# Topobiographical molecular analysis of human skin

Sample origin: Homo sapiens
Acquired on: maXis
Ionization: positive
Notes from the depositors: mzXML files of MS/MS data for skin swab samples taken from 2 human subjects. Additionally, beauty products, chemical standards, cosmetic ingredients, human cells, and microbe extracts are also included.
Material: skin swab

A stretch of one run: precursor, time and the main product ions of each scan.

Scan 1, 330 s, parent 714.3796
STRONG (>15%): 714.3751
WEAK (<15%): 109.1004, 111.0443, 129.0571, 139.0715, 161.0693, 201.1125, 273.1688, 275.1691, 369.1531, 393.2522, 441.2096, 442.2190, 443.2137, 475.2643, 495.2530, 496.2620, 580.3534, 603.3248, 641.3109, 675.3873, 712.4088

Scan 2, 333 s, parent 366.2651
STRONG (>15%): 114.0536, 135.1142, 154.9268, 322.2269, 323.1244, 341.1275, 348.2545, 366.2608
WEAK (<15%): 93.0750, 97.9969, 119.0870, 125.0971, 153.0838, 161.1525, 188.1233, 205.1565, 210.1154, 249.1342, 249.1593, 305.1156, 329.2438, 337.1496

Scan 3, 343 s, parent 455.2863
STRONG (>15%): 266.1111, 455.2827
WEAK (<15%): 105.0308, 111.0759, 149.1295, 163.0763, 171.1173, 183.0960, 191.9933, 215.1160, 261.1019, 265.1752, 273.1370, 284.1246, 295.2230, 309.2409, 310.1668, 382.2667, 404.2968, 421.2497, 444.2675, 453.3307

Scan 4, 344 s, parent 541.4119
STRONG (>15%): 105.0323, 157.1205, 177.0893, 178.0938, 201.1106, 377.1954, 378.1948, 401.2173, 505.2379, 523.2562
WEAK (<15%): 101.0608, 129.0557, 143.1103, 215.1614, 216.1656, 379.1965, 395.1985, 402.2266, 507.4939, 523.3803, 539.3440, 541.4177

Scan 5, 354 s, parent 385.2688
STRONG (>15%): 182.1150, 385.2640
WEAK (<15%): 116.0646, 117.0886, 130.0505, 133.0560, 133.0877, 134.0738, 138.0907, 141.0887, 148.0050, 157.0971, 192.0841, 216.1611, 254.2509, 330.2597, 343.1960, 347.2557, 348.2604, 366.1451

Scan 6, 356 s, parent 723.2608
STRONG (>15%): 381.1077, 382.1135, 385.2669
WEAK (<15%): 163.0739, 175.1091, 177.0932, 190.1137, 206.1287, 283.1705, 323.2271, 332.2321, 347.2672, 351.6789, 365.1407, 373.2366, 379.2294, 380.2522, 383.1217, 384.2286, 480.2139, 561.3438, 677.2908

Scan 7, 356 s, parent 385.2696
STRONG (>15%): 138.0883, 196.0925, 385.2651
WEAK (<15%): 123.1125, 132.0763, 153.1256, 163.0738, 182.1097, 196.1199, 197.0917, 203.1140, 209.1913, 215.1741, 224.0750, 244.0483, 244.2068, 264.0692, 295.1308, 327.1887, 367.2678, 383.2068, 383.3988

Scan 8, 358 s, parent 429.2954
STRONG (>15%): 429.2900
WEAK (<15%): 116.0709, 141.9772, 147.0535, 167.1020, 182.1117, 183.0985, 195.0798, 196.0894, 223.1412, 227.9754, 245.1363, 273.1860, 325.3245, 349.1333, 367.1462, 385.1563, 387.1607, 406.1655, 408.1754, 411.2564, 413.2764

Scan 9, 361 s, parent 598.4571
STRONG (>15%): 99.0842, 105.0279, 121.1013, 157.1212, 169.0945, 215.1633, 227.1989, 233.1738, 243.1585, 291.1911, 291.2039, 301.0792, 331.2498, 333.1417, 405.3124, 408.2958, 520.7101, 561.3369, 578.1331, 581.4207, 582.4304, 595.3446

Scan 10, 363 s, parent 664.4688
STRONG (>15%): 365.1337, 366.1364, 664.4608
WEAK (<15%): 105.0276, 121.0639, 128.0629, 130.0573, 146.0907, 159.1220, 165.0907, 177.1086, 215.1334, 221.1361, 236.1252, 277.2165, 287.1721, 353.2424, 367.1344, 461.9224, 647.4274, 648.4386, 649.4512

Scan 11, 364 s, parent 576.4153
STRONG (>15%): 447.2514, 559.3815, 560.3862, 576.4097
WEAK (<15%): 103.0596, 107.0823, 121.0629, 133.0875, 147.0777, 159.1020, 163.0745, 177.1129, 187.0067, 195.1346, 233.1890, 277.2135, 282.8491, 298.1508, 365.1375, 380.2324, 404.9445, 561.3887

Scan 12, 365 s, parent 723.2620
STRONG (>15%): 381.1082, 382.1104, 383.1084
WEAK (<15%): 704.4049, 721.4750

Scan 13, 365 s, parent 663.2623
STRONG (>15%): 365.1343, 366.1361
WEAK (<15%): 107.0803, 112.0854, 117.0928, 133.0848, 145.0976, 147.0777, 163.0102, 163.0758, 164.1061, 245.1396, 255.1670, 277.1768, 281.3164, 319.1719, 343.2127, 365.0846, 367.1326, 432.0863, 454.1106, 647.4294

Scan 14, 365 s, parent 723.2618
STRONG (>15%): 381.1077, 382.1122
WEAK (<15%): 105.0335, 365.1371, 383.1092, 721.4757

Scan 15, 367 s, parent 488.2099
STRONG (>15%): 317.1317, 318.1324, 338.0428
WEAK (<15%): 105.0315, 120.0870, 133.0880, 163.0743, 165.0479, 167.0022, 177.0903, 179.1021, 185.0098, 205.1277, 215.0213, 236.0090, 256.1141, 257.0712, 273.1729, 275.0750, 294.0181, 317.6887, 457.1705

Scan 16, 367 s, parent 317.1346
STRONG (>15%): 105.0317, 149.0599, 317.1318
WEAK (<15%): 117.0003, 123.0396, 129.0258, 137.1351, 147.0316, 150.0602, 167.0004, 178.0959, 185.0110, 204.0244, 239.0524, 253.2238, 257.0712, 275.0458, 275.0784, 276.0793, 277.2462, 281.2441, 299.1196

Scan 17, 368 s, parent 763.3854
STRONG (>15%): 365.1340, 421.2309, 422.2338
WEAK (<15%): 105.0307, 146.9797, 221.0513, 321.1413, 322.1426, 366.1364, 423.2323

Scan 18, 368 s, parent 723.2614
STRONG (>15%): 381.1071, 382.1106
WEAK (<15%): 383.1073

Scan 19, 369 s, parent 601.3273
STRONG (>15%): 201.1112, 365.1332, 601.3212
WEAK (<15%): 101.0596, 105.0389, 111.0419, 129.0540, 135.0470, 139.1111, 165.0895, 172.9477, 202.1115, 207.1372, 227.1996, 229.1386, 263.1134, 277.1634, 287.0271, 327.2566, 366.1327, 395.3320, 401.2165

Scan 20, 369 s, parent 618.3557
STRONG (>15%): 111.0425, 201.1109, 601.3225, 602.3226, 618.3497
WEAK (<15%): 101.0590, 105.0328, 112.0442, 123.0764, 129.0521, 159.1144, 163.0761, 165.9807, 202.1141, 255.1553, 259.8887, 263.0682, 273.1583, 314.8600, 365.1398, 401.2156, 603.3949

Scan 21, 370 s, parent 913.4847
STRONG (>15%): 201.1102, 913.4763
WEAK (<15%): 101.0593, 111.0460, 129.0495, 133.0859, 155.1002, 177.1117, 183.1013, 202.1142, 233.1895, 299.1819, 307.1925, 441.2040, 455.2870, 495.2549, 601.3264, 641.3058, 642.3095, 755.0767, 909.5273, 911.5432

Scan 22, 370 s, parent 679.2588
STRONG (>15%): 337.1010, 365.1335
WEAK (<15%): 105.0330, 151.1003, 165.0858, 191.0634, 196.1033, 243.1455, 279.8248, 301.0625, 338.1079, 361.2469, 366.1367, 367.1360, 373.2059, 378.1306, 393.2680, 416.2654, 504.3057, 511.3218, 619.0602, 675.1039

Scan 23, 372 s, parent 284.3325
STRONG (>15%): 284.3303
WEAK (<15%): 117.0886, 127.0705, 133.0973, 135.1165, 148.1188, 151.1075, 165.1240, 165.1700, 177.1629, 179.1404, 214.1200, 231.2141, 237.2216, 247.2425, 265.2465, 267.2351

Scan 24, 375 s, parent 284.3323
STRONG (>15%): 284.3290
WEAK (<15%): 110.1030, 121.0957, 123.0794, 125.0592, 125.0947, 127.1108, 135.1187, 136.1236, 138.1281, 139.1089, 141.0832, 143.1048, 145.1000, 148.1187, 163.1423, 199.0486, 201.1804, 209.1854, 233.0284, 241.2516, 266.2283

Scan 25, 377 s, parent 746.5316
STRONG (>15%): 227.1998, 729.5036, 746.5244
WEAK (<15%): 125.0947, 133.0840, 149.0566, 157.0722, 169.0998, 174.1368, 199.1019, 224.1433, 228.2045, 245.1458, 255.1256, 255.2324, 256.1588, 307.9940, 315.1848, 417.2755, 551.3101, 739.7156, 740.4998

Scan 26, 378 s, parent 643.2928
STRONG (>15%): 133.0851, 227.1989, 255.2294, 365.1347, 366.1357
WEAK (<15%): 160.1369, 182.0376, 199.1160, 215.1674, 216.1583, 228.2020, 239.1594, 257.2355, 271.2258, 471.3452, 478.2115, 509.0849, 528.9821, 620.3960, 632.6578, 639.3705, 641.4423

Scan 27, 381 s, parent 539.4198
STRONG (>15%): 115.1104, 173.1525, 174.1527, 175.1318, 177.1115, 231.1941, 233.1748, 537.3336
WEAK (<15%): 102.0710, 116.1149, 117.0916, 123.0750, 133.0890, 137.0913, 197.1281, 243.1576, 254.1422, 255.2292, 505.3631, 507.3552, 532.3619, 539.4236

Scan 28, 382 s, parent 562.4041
STRONG (>15%): 105.0328, 151.0732, 198.1408, 221.1560, 225.1267, 227.1266, 242.2253, 267.1472, 288.1939, 331.2032, 389.2537, 395.2295, 403.2540, 416.2402, 460.1039, 510.9930, 525.3347, 543.3356, 552.8822, 558.9904, 559.7333, 562.3972

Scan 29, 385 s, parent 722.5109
STRONG (>15%): 177.0904, 377.1959, 379.1566, 705.4798, 722.5033
WEAK (<15%): 91.0529, 121.0630, 124.0810, 133.0858, 155.0951, 161.1297, 207.1231, 219.1256, 365.1347, 379.2097, 401.2103, 476.3048, 477.8073, 577.2918, 644.9035, 707.4628, 718.1221

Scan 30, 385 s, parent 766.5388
STRONG (>15%): 749.5093, 766.5279
WEAK (<15%): 133.0869, 146.1076, 164.1163, 235.7802, 265.1072, 281.2665, 283.2621, 298.1681, 305.1550, 465.2507, 490.8194, 585.8693, 591.3826, 651.7325, 659.4651, 728.4523, 743.9993, 750.5018, 761.5090, 763.4127

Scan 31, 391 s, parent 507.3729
STRONG (>15%): 424.3621, 429.3164, 498.8544, 499.3527, 499.8592, 505.8562, 507.3659
WEAK (<15%): 133.0861, 134.0847, 177.1126, 301.2838, 377.2058, 406.2564, 407.3279, 408.3383, 414.7520, 426.3661, 430.3203, 467.7965, 501.3294, 501.8291, 502.3310

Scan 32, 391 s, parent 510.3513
STRONG (>15%): 117.0863, 121.0988, 133.0829, 177.1127, 209.1500, 414.7654, 415.7602, 429.3153, 430.3188, 485.8063, 498.8515, 499.3569, 499.8499, 501.3291, 501.8332, 502.3354, 507.3260, 507.3664, 507.8709, 508.3282, 508.3665, 508.8361

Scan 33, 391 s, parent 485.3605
STRONG (>15%): 476.8401, 477.3397, 477.8428, 479.3157
WEAK (<15%): 120.0783, 133.0840, 141.1097, 177.1118, 232.1278, 277.1304, 287.1823, 291.7385, 358.2711, 384.2299, 391.3262, 392.7406, 393.7425, 408.3299, 465.3786, 468.3323, 479.8198, 482.4007

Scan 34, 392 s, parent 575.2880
STRONG (>15%): 575.2841
WEAK (<15%): 105.0324, 142.9359, 144.0792, 149.0576, 163.0730, 195.0587, 221.0703, 239.0855, 243.1188, 255.2258, 265.1045, 275.1995, 320.2241, 341.1035, 427.2946, 455.3358, 456.3361, 471.3409, 496.4157, 573.2670, 573.4014

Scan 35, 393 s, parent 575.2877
STRONG (>15%): 133.0835, 163.0747, 195.0551, 495.3810, 575.2818
WEAK (<15%): 95.0882, 177.1091, 185.7880, 193.0415, 265.0927, 269.0028, 283.1067, 287.1464, 319.2051, 365.1283, 451.3272, 455.3316, 471.3396, 492.2784, 496.4117, 572.4621, 573.3904

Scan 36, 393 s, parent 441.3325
STRONG (>15%): 133.0830, 340.2081, 340.7078, 348.7224, 351.1987, 432.8153, 433.3172, 433.8180, 435.2919, 435.7982
WEAK (<15%): 177.1100, 210.1198, 254.1361, 265.1655, 301.2702, 320.7616, 341.2123, 349.2303, 424.2993, 434.3208, 435.5026, 439.8212

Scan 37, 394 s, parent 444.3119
STRONG (>15%): 133.0857, 177.1083, 333.1856, 348.7245, 351.1989, 432.8150, 433.3174, 433.8164, 435.2938, 435.7956, 441.8253, 442.3226, 444.3141
WEAK (<15%): 221.1366, 272.1980, 340.2045, 358.2713, 371.2455, 432.9919, 434.3143, 436.2961, 442.2751

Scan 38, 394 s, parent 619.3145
STRONG (>15%): 619.3083
WEAK (<15%): 133.0854, 142.9393, 177.1128, 221.0754, 237.0659, 239.0841, 243.1484, 254.1644, 265.1018, 309.1296, 331.1709, 353.2089, 374.1779, 459.2686, 499.3589, 500.3686, 501.3587, 539.3549, 605.6532, 615.4879, 616.4951

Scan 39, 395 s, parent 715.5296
STRONG (>15%): 133.0840, 157.1210, 177.1105, 213.2219, 215.1613, 221.1405, 257.2458, 301.2727, 353.2122, 441.2623, 697.5034, 698.5094, 715.5262
WEAK (<15%): 158.1249, 175.1328, 255.2338, 258.2470, 265.1651, 283.2671, 309.1916, 310.1929, 548.3303

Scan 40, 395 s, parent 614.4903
STRONG (>15%): 597.4600, 614.4835
WEAK (<15%): 128.0810, 133.0873, 145.0187, 167.0148, 173.1527, 205.0340, 221.1361, 231.1934, 249.1686, 252.2474, 256.2385, 257.2452, 283.2684, 289.2292, 480.7890, 499.3658, 533.3453, 539.4146, 598.4592, 599.4604

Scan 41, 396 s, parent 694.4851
STRONG (>15%): 694.4772
WEAK (<15%): 141.1140, 144.0778, 146.0957, 157.1219, 168.1138, 175.1315, 177.1061, 190.1178, 215.1619, 239.2354, 283.2632, 311.2115, 365.1302, 371.2227, 601.4724, 673.4991, 690.5253, 691.5252, 692.3910, 692.5330, 692.7240

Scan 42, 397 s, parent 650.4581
STRONG (>15%): 650.4532
WEAK (<15%): 133.0835, 155.0951, 177.1116, 190.1136, 199.1329, 221.1385, 222.1418, 245.1366, 271.2608, 281.2366, 283.2609, 285.8498, 309.1888, 323.8384, 337.1037, 459.8569, 481.2700, 629.4688, 646.4942, 647.4977, 648.4667

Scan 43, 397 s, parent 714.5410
STRONG (>15%): 157.1221, 215.1586, 273.2057, 714.5353
WEAK (<15%): 109.0645, 133.0863, 137.0624, 158.1231, 175.1327, 177.1089, 194.1536, 274.2093, 297.7975, 301.2694, 309.2179, 321.1179, 389.2879, 411.0892, 649.4434, 697.4919, 698.5204, 712.4861

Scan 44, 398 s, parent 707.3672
STRONG (>15%): 587.4102, 588.4189, 707.3619
WEAK (<15%): 132.0421, 133.0836, 177.1117, 184.0740, 243.1193, 345.1660, 365.1366, 369.2336, 494.1509, 543.3845, 589.4308, 605.4240, 606.4320, 607.4256, 627.4653, 628.4676, 703.5428, 704.5436, 705.5322

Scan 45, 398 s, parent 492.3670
STRONG (>15%): 133.0832, 327.2060, 392.7469, 483.8481, 484.3504, 484.8543, 486.3264, 486.8290, 492.3613
WEAK (<15%): 102.0640, 117.0881, 177.1109, 199.1204, 301.2715, 333.1852, 345.7350, 393.2386, 395.7346, 473.3650, 476.3268, 485.3462, 490.3228

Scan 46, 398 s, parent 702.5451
STRONG (>15%): 605.4222, 606.4237, 685.5090, 686.5112, 702.5347
WEAK (<15%): 133.0813, 175.0907, 177.1092, 265.1671, 277.1010, 283.1103, 283.2616, 303.1843, 309.1888, 315.2859, 353.2242, 365.1369, 503.3025, 587.4096, 607.4266, 621.3884, 622.3938

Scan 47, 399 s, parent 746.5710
STRONG (>15%): 649.4504, 650.4489, 729.5347, 746.5616
WEAK (<15%): 124.0815, 133.0863, 161.1169, 177.1096, 221.1357, 265.1657, 283.2607, 309.1847, 315.2890, 547.3317, 631.4363, 644.4885, 645.4990, 646.4975, 651.4601, 730.5342, 741.9694

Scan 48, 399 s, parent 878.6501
STRONG (>15%): 878.6430
WEAK (<15%): 111.0439, 133.0836, 163.0663, 168.1077, 177.1143, 219.1208, 221.1367, 309.1808, 371.3186, 413.1892, 483.2773, 515.7958, 575.3687, 705.7729, 781.5289, 782.5335, 795.4214, 841.0059, 861.6176, 862.6181, 877.0507

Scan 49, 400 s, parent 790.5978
STRONG (>15%): 693.4727, 773.5579, 790.5873
WEAK (<15%): 99.0685, 133.0832, 134.0924, 265.1637, 275.1814, 283.2616, 284.2623, 329.9927, 392.2094, 413.1882, 439.0200, 441.2743, 689.5390, 694.4802, 695.4288, 754.4702, 774.5643, 775.5692, 782.9925

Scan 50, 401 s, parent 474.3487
STRONG (>15%): 99.1161, 117.0893, 133.0885, 141.1671, 145.0810, 146.1126, 163.0723, 175.1266, 177.1080, 180.9905, 188.0988, 214.1186, 233.1683, 260.1521, 265.1269, 329.1807, 363.2146, 373.2113, 419.2237, 426.9363, 472.3005, 474.3442

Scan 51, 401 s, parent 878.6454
STRONG (>15%): 878.6426
WEAK (<15%): 111.0460, 167.1794, 221.1385, 283.2632, 310.8342, 313.2751, 337.2447, 342.2579, 477.3038, 481.2472, 515.7146, 587.2325, 688.8785, 746.9803, 781.5336, 782.5330, 801.3499, 837.8035, 871.0604, 871.5837, 874.0427

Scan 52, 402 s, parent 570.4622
STRONG (>15%): 371.2247, 372.2318, 553.4322, 554.4303, 570.4558
WEAK (<15%): 111.0795, 124.0807, 125.1291, 133.0830, 156.1369, 177.1108, 183.2113, 199.1224, 221.1337, 231.2082, 238.9814, 298.1615, 465.3778, 480.8024, 534.3784, 538.3418, 555.4449

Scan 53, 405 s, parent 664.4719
STRONG (>15%): 133.0832, 283.2614, 325.1979, 365.1317, 664.4681
WEAK (<15%): 90.0615, 95.0448, 177.1144, 239.2322, 241.1313, 284.2668, 305.1502, 316.1776, 349.1851, 415.2516, 520.3193, 525.2848, 654.4152, 660.5126, 661.5161, 661.7478, 661.9744

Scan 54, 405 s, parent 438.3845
STRONG (>15%): 133.0843, 177.1113, 239.1471, 240.1520, 421.3486
WEAK (<15%): 97.1034, 117.0929, 140.0650, 151.0989, 155.0952, 168.1060, 183.2064, 191.9272, 221.1345, 238.1184, 255.2212, 271.2576, 290.2228, 299.2266, 417.1929, 422.3488, 423.3549

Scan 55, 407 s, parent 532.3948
STRONG (>15%): 256.2343, 529.3345, 530.3452, 532.3881
WEAK (<15%): 133.0858, 135.1187, 136.0934, 144.0744, 149.0590, 152.0596, 158.1154, 217.1093, 255.2320, 257.2323, 283.2588, 313.2052, 389.2171, 413.2784, 445.2905, 472.3211, 512.4027, 513.4139

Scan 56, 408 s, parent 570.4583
STRONG (>15%): 133.0842, 177.1113, 221.1388, 371.2243, 553.4305, 554.4293, 570.4550
WEAK (<15%): 183.2081, 239.1469, 255.2309, 256.2326, 265.1594, 271.2629, 283.1773, 283.2598, 309.1924, 315.2887, 316.2798, 327.1948, 372.2262, 555.4339, 567.2784

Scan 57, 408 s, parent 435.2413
STRONG (>15%): 133.0848, 239.1464, 355.2810, 356.2832, 421.3492
WEAK (<15%): 133.1063, 141.0217, 141.1587, 151.0943, 177.1102, 195.1231, 221.1396, 315.2873, 357.2894, 358.3027, 406.2576, 422.3525

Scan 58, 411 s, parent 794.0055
STRONG (>15%): 133.0851, 283.2617, 284.2642, 791.5255, 792.0296, 793.9952
WEAK (<15%): 131.0661, 134.0878, 177.1116, 269.1371, 287.1476, 331.1707, 393.2128, 401.2128, 525.2849, 587.4058, 739.4407, 752.9680, 783.5132, 785.4884, 785.9961, 790.5643

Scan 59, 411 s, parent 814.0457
STRONG (>15%): 283.2630, 284.2658, 814.0399
WEAK (<15%): 95.0824, 117.0929, 133.0849, 153.0838, 177.1109, 239.2344, 285.2754, 305.1594, 375.1921, 419.2266, 495.2185, 502.2475, 525.2869, 587.4145, 675.4810, 805.0255, 807.5001, 811.8408, 811.9200

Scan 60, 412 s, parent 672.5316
STRONG (>15%): 173.1507, 231.1953, 655.4990, 672.5246
WEAK (<15%): 125.0570, 131.0934, 185.8017, 217.1856, 232.1967, 233.1669, 251.7960, 281.2445, 283.2613, 289.2296, 291.2139, 331.1865, 339.1237, 347.2859, 351.2017, 351.7422, 656.5132, 657.5087

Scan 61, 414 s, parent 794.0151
STRONG (>15%): 283.2626, 284.2646, 790.5949, 791.5253, 791.5975, 792.0192
WEAK (<15%): 105.0329, 133.0827, 134.1062, 137.0601, 267.1343, 283.1670, 287.1434, 305.1599, 525.2856, 621.3771, 712.6927, 752.9510, 783.0120, 784.0269, 785.4853, 790.5140

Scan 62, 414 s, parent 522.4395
STRONG (>15%): 133.0848, 145.1202, 283.2585, 327.2026, 509.4031
WEAK (<15%): 100.9913, 140.9889, 143.1059, 177.1146, 186.1221, 191.0634, 195.1384, 217.1744, 221.1385, 233.1698, 263.1558, 263.2009, 290.2365, 315.2917, 359.3034, 391.2534, 443.3087

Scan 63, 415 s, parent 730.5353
STRONG (>15%): 133.0859, 177.1123, 255.2297, 256.2332, 283.2608, 284.2647, 719.4559, 719.9567, 727.9584, 728.4581, 730.5305
WEAK (<15%): 124.0829, 256.1622, 260.1552, 281.1933, 547.3197, 602.3652, 713.5019, 715.5056, 720.4584, 726.4794, 727.4375
